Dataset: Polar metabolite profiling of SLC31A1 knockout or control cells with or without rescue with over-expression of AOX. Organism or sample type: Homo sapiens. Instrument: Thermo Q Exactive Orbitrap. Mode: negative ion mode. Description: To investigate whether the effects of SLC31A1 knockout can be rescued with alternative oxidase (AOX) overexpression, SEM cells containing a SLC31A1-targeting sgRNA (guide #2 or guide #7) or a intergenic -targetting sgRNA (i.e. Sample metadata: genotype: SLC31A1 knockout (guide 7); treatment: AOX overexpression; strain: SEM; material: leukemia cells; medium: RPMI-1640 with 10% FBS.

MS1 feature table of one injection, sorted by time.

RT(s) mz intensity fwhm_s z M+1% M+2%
717 197.910 5.1e5 6 - - -
717 421.063 4.4e5 16 - - -
717 198.016 1.8e5 6 - - -
717 583.117 1.8e5 22 - - -
717 182.994 1.2e5 14 - - -
717 625.111 8.3e4 9 - - -
717 226.036 8.2e4 5 - - -
717 419.085 7.5e4 27 - - -
717 359.062 7.4e4 12 - - -
719 87.045 1.2e5 156 - - -
719 187.025 1.2e5 8 - - -
719 94.995 1.1e5 11 - - -
719 297.083 7.9e4 15 - - -
720 338.990 5.2e5 17 - - -
720 197.914 3.9e5 8 - - -
720 291.036 3.3e5 39 - - -
720 201.041 1.8e5 14 - - -
720 236.998 1.2e5 14 - - -
720 495.080 1.2e5 15 - - -
720 153.019 1.1e5 57 - - -
720 422.066 1.0e5 13 - - -
720 157.087 9.8e4 185 - - -
720 138.002 9.6e4 6 - - -
720 373.042 8.3e4 6 - - -
720 135.945 7.6e4 8 - - -
720 483.080 7.3e4 39 - - -
721 257.982 6.4e5 3 - - -
721 321.047 3.9e5 28 1 18 -
721 425.039 2.0e5 4 - - -
721 458.903 1.1e5 14 1 12 64
722 247.010 6.0e5 9 - - -
722 198.062 3.5e5 5 - - -
722 229.977 2.5e5 65 - - -
722 604.071 2.3e5 11 - - -
722 449.094 1.5e5 14 - - -
722 119.035 1.4e5 188 - - -
722 171.030 1.2e5 18 - - -
722 223.028 8.3e4 5 - - -
723 453.089 8.1e5 56 1 23 -
723 503.982 9.4e4 15 1 16 -
